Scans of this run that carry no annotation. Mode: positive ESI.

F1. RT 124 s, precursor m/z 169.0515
93.033:20
109.036:9
141.059:33
169.052:100

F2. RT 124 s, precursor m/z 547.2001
163.071:2
221.118:3
232.982:4
233.073:17
235.096:3
245.091:6
249.080:4
275.010:5
285.167:3
287.095:4
329.104:2
337.000:3
337.103:100
338.116:23
339.115:7
367.130:3
397.063:4
513.144:5

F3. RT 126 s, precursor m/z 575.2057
213.125:11
233.072:14
259.116:9
261.064:10
261.082:11
261.109:16
262.120:14
263.107:10
273.073:7
337.107:81
338.106:19
339.100:8
364.995:7
365.138:100
366.138:24
381.044:7
403.115:7
463.290:7

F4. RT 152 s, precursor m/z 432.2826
111.068:4
133.088:13
177.124:8
185.117:4
221.124:14
233.041:15
247.072:8
257.137:8
272.161:7
286.724:4
296.119:8
297.289:4
310.140:15
360.653:4
415.162:14
415.252:100
416.257:25
432.284:61

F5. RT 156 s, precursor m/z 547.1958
217.134:5
231.105:6
233.084:27
263.076:4
271.115:4
294.021:6
337.103:100
337.175:6
337.999:5
338.041:4
338.103:26
339.083:5
339.108:9
367.160:5
371.073:5
371.148:4
374.113:5
387.124:6

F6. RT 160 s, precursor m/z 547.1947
177.053:5
233.037:6
233.072:11
234.061:5
249.916:5
291.114:4
297.095:4
313.132:4
315.102:5
327.089:4
329.144:4
337.044:5
337.106:100
337.277:4
338.061:6
338.082:9
338.111:17
481.281:6

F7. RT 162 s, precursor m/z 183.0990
123.125:89
125.063:100
148.082:77
159.969:51

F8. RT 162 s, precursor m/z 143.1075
85.068:27
97.104:32
110.914:5
125.096:100
143.110:60

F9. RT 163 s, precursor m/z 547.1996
149.103:3
181.052:6
207.068:3
233.041:3
233.076:13
234.093:3
235.008:3
295.078:3
300.678:4
337.054:16
337.107:100
337.999:3
338.016:3
338.109:25
351.203:3
366.145:3
468.210:4
545.215:4

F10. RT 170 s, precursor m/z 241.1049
97.108:33
117.086:7
123.118:16
139.917:6
142.926:13
177.167:18
181.126:19
207.112:26
207.139:27
215.136:12
223.098:14
223.141:25
241.104:100

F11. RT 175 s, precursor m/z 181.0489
163.071:27
163.133:12
164.141:24
171.064:15
181.047:100

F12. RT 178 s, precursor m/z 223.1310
105.032:7
149.003:7
159.122:10
163.069:9
165.069:8
215.011:15
223.131:100

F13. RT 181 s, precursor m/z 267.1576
105.023:11
147.053:13
157.058:12
177.161:16
189.164:11
209.107:10
231.074:9
231.106:9
249.117:9
250.108:12
262.108:8
267.155:100

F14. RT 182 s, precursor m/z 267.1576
87.046:8
139.113:11
159.071:6
178.096:9
185.101:6
189.123:8
191.084:5
191.104:7
203.075:8
203.146:6
207.139:6
222.158:4
223.070:6
233.113:9
241.080:5
249.131:10
249.149:10
267.156:100

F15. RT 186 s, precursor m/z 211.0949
91.051:1
98.984:1
105.007:2
105.030:6
106.039:2
109.068:1
109.098:2
137.098:1
149.060:14
150.069:2
165.131:1
183.071:1
193.084:1
194.091:1
209.028:1
211.093:100

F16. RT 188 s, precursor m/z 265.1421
127.076:17
143.098:13
159.156:13
173.070:19
176.087:15
187.074:13
189.117:22
191.102:19
209.112:19
216.091:16
219.105:17
224.863:13
229.085:22
229.138:14
231.138:19
249.068:19
249.103:100
263.167:23

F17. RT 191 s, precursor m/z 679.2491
179.068:1
183.116:1
221.121:1
243.105:2
326.179:1
335.151:3
337.026:2
337.103:37
338.064:2
338.115:10
339.121:2
354.141:1
363.142:2
365.136:100
366.138:20
367.146:4
493.161:3
631.219:1

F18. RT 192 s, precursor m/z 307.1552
127.034:78
166.057:95
172.142:35
190.130:55
212.991:100
223.188:48
245.115:78
265.131:82
284.077:51
289.093:43
305.139:69

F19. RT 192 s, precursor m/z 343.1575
105.034:13
106.005:2
163.076:100
164.078:7
169.050:3
181.046:10
182.022:3
269.124:3
306.158:2
307.099:2
307.191:2
311.189:2
325.086:2
325.162:2
326.004:2
341.138:4
341.158:3
341.296:2

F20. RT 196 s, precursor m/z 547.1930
181.047:9
182.049:4
199.056:2
233.078:14
234.082:2
235.086:1
315.134:1
335.117:1
335.179:1
337.105:100
337.154:3
338.040:1
338.111:19
339.108:2
339.148:1
343.100:1
375.154:1
441.120:1

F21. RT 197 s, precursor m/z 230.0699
104.992:11
105.034:100
106.035:15
144.988:14
145.016:18
149.057:24
160.991:31
163.032:11
179.003:19
181.040:22
197.013:23
207.863:11
213.077:11
214.957:11
215.015:41
216.032:31
225.051:11
227.071:14

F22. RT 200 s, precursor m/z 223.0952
79.067:3
107.048:6
125.028:5
125.087:4
141.049:8
149.048:6
153.123:3
165.094:9
191.113:4
202.037:8
214.978:11
223.091:100

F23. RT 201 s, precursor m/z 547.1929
233.081:11
337.103:100
338.107:20
339.114:2

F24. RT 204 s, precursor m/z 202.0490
105.026:17
127.114:12
139.107:23
141.092:42
152.938:6
163.036:13
183.113:4
183.138:18
202.053:100

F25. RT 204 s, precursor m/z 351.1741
105.023:24
163.027:32
189.051:28
205.981:62
207.130:33
209.071:40
214.078:26
235.053:23
235.097:59
277.106:25
287.124:26
293.142:55
313.232:32
315.161:35
333.217:36
333.301:28
349.146:100
349.209:29

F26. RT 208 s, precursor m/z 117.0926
87.034:16
88.992:10
89.054:9
96.960:5
117.090:100

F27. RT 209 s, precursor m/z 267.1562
116.004:22
137.014:58
139.072:13
175.094:100
205.158:24
207.165:20
208.113:43
209.079:29
210.060:22
223.137:68
231.131:21
239.145:73
249.103:66
250.124:62
251.101:43
251.171:40
265.177:69

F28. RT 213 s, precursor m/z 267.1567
80.913:19
89.046:19
105.032:100
127.090:50
151.061:53
171.112:42
187.041:43
197.120:48
203.148:63
207.066:71
209.104:63
215.028:34
222.144:39
231.063:55
247.084:69
251.142:56
259.087:42
265.214:26

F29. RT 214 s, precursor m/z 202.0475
93.064:22
123.062:16
135.113:18
173.014:16
202.047:100

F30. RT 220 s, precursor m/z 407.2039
149.063:10
168.068:16
218.037:9
233.081:14
247.083:16
251.124:24
285.033:9
296.094:13
301.111:12
315.203:9
337.116:9
357.108:12
362.041:9
373.278:10
382.208:9
405.146:9
405.188:18
407.200:100

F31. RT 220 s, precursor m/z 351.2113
99.034:20
135.105:23
139.053:22
151.098:32
163.058:21
184.104:22
189.120:21
209.046:50
232.170:24
246.235:26
251.154:31
263.025:25
290.976:22
301.098:32
333.207:24
344.149:30
349.172:53
349.200:100

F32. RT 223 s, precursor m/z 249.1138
109.098:25
145.062:24
165.097:35
179.085:22
187.071:23
189.099:25
191.107:18
197.013:49
202.100:25
205.024:19
205.147:26
207.038:27
209.075:17
215.210:9
233.117:24
239.089:20
245.969:29
249.115:100

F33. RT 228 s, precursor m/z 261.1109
121.060:5
125.095:6
170.071:8
219.104:6
222.154:9
225.184:5
227.127:7
237.012:4
243.157:10
261.114:100

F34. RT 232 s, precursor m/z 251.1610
95.076:25
130.085:5
189.154:20
206.149:24
233.110:26
246.310:8
251.161:100

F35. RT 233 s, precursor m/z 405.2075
125.100:37
181.091:34
193.114:36
213.099:32
213.127:47
227.076:32
227.128:50
231.123:32
232.122:30
247.094:34
251.141:34
269.103:33
269.128:42
369.198:37
385.209:46
387.193:100
388.206:60
403.175:31

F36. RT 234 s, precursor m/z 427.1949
147.118:20
161.095:20
172.138:15
193.094:18
233.087:15
255.055:16
293.133:18
314.114:14
351.226:20
367.119:14
381.098:15
383.135:13
390.168:17
413.247:14
425.184:30
425.204:35
425.285:15
427.193:100

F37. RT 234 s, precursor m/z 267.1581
101.096:10
107.088:16
150.130:10
179.145:9
190.092:8
203.154:6
209.071:12
236.181:9
258.883:15
267.156:100

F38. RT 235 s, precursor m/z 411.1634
108.953:44
123.076:38
159.084:31
177.136:49
219.063:30
251.138:36
263.193:41
265.179:32
289.096:35
291.109:68
292.131:42
293.190:36
307.112:34
313.133:38
335.176:32
351.109:32
351.143:100
409.177:32

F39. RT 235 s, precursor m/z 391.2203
149.088:18
149.101:15
153.060:16
171.102:16
217.142:23
218.126:14
227.086:16
228.126:15
231.117:36
232.135:17
234.084:14
245.147:19
257.128:13
355.208:26
373.226:100
374.226:42
375.217:15
377.888:14

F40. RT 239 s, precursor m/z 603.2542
91.057:10
163.106:11
169.104:9
209.075:10
233.071:14
235.118:10
243.100:11
261.107:44
262.117:10
291.159:11
292.178:9
338.122:12
359.148:12
365.092:27
365.130:100
366.142:28
479.286:11
601.158:9

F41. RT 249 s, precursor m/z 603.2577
163.082:2
216.142:2
251.126:2
259.097:3
261.110:24
262.114:8
264.105:2
283.101:2
337.089:3
339.121:2
365.054:4
365.137:100
366.149:16
367.124:2
367.146:2
403.334:2
421.204:2
529.344:2

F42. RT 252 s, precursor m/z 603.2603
83.051:3
189.029:3
224.016:3
259.085:3
261.108:21
262.115:6
275.095:6
279.076:3
283.030:3
289.160:3
291.108:3
337.106:3
363.208:3
365.048:9
365.137:100
366.144:17
367.144:4
570.186:3

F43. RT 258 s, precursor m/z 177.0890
177.088:100

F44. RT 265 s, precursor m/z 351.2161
97.065:25
111.082:39
151.117:34
223.183:53
227.062:62
236.119:18
253.144:21
255.139:40
257.158:45
266.018:26
268.156:33
286.040:23
333.193:33
335.271:31
349.111:33
349.134:25
349.170:100
349.219:62

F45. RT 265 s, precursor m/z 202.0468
87.033:100
137.081:71
155.085:78
189.016:87

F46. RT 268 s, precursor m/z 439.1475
127.073:10
173.094:11
173.179:16
233.052:14
233.079:15
234.074:12
237.125:11
249.162:14
295.193:16
317.033:11
317.115:26
336.188:11
345.111:10
381.130:10
414.115:13
437.173:17
437.204:36
439.148:100

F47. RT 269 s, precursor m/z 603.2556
95.052:4
183.104:7
237.066:4
261.056:5
261.115:30
271.041:4
337.097:7
365.066:14
365.138:100
366.113:12
367.120:5
369.226:4
401.208:5
407.231:4
413.213:4
425.333:5
547.239:5
601.321:9

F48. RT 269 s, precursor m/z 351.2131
133.099:12
149.059:12
183.100:11
199.165:11
213.060:6
213.159:5
217.044:5
225.097:14
241.064:9
243.142:11
253.814:5
303.257:7
332.262:8
349.202:100

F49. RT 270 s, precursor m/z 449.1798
161.106:4
177.064:5
189.115:6
193.111:4
227.121:6
233.066:7
233.084:10
241.123:5
242.134:4
261.112:5
333.082:5
381.145:5
413.188:5
414.298:4
430.216:5
441.153:4
447.232:13
449.180:100

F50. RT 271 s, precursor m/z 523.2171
157.110:20
161.005:30
181.079:30
187.122:20
229.073:19
235.016:18
237.035:18
238.926:25
242.999:19
279.136:25
315.050:20
337.117:26
365.179:22
366.135:31
403.159:18
455.941:20
521.253:29
523.216:100

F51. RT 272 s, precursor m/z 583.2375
105.058:4
159.107:6
201.110:7
201.125:10
235.097:4
267.145:5
267.155:7
331.199:4
343.150:4
381.184:6
403.170:5
463.113:4
463.183:29
523.196:18
524.215:4
525.231:4
581.376:6
583.239:100

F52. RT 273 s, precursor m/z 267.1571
145.092:75
167.110:60
185.124:69
188.110:57
191.137:25
215.005:100
225.077:71
227.033:46
233.170:91
248.139:85
250.194:74
251.192:74
263.081:18

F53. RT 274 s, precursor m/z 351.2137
85.064:14
95.047:22
135.033:21
151.061:13
205.092:17
220.118:11
236.143:12
245.142:14
260.209:15
265.139:19
269.104:17
285.077:17
287.214:13
292.235:11
305.186:15
349.110:13
349.207:50
351.212:100

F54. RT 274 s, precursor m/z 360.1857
95.089:13
101.023:7
105.035:19
127.105:10
163.040:16
163.076:100
163.114:9
164.081:8
173.128:7
175.044:10
189.110:7
215.139:10
227.136:8
245.143:14
254.113:8
289.154:8
327.213:7
339.210:7

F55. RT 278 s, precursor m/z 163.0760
105.036:45
139.974:7
163.078:100

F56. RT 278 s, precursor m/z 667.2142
169.104:5
181.104:3
219.133:3
325.194:3
336.207:4
336.980:4
337.105:52
338.025:4
338.093:11
352.223:5
352.998:5
353.101:100
353.217:7
354.023:6
354.051:4
354.105:11
367.176:4
634.409:3

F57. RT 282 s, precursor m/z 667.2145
185.139:2
223.133:2
335.194:2
335.235:4
336.181:2
337.045:6
337.106:100
338.113:21
339.112:5
347.198:2
351.215:2
353.100:67
354.106:16
355.102:3
489.221:2
490.202:3
549.235:3
609.258:4

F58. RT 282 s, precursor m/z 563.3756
189.112:4
227.127:4
233.087:9
251.127:5
279.230:5
306.175:5
337.112:8
351.173:6
351.216:5
352.954:4
353.103:42
354.102:6
363.212:6
468.231:4
525.313:7
561.250:5
561.324:10
563.374:100

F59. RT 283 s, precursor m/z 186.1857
97.098:6
163.031:6
167.102:5
186.188:100

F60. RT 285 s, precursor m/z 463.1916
191.105:6
211.128:8
215.024:8
226.108:6
229.152:7
233.072:6
255.121:6
277.109:6
285.131:7
299.136:6
303.144:6
323.187:6
329.192:6
345.138:6
347.095:6
438.041:6
445.306:6
463.193:100

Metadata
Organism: Homo sapiens
Mass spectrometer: maXis
Sample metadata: method: reverse phase C18, positive ESI, maXis II; clinical group: deceased; treatment: decomposition of donor body outdoors; extract: 80% methanol; material: skin swab
Title: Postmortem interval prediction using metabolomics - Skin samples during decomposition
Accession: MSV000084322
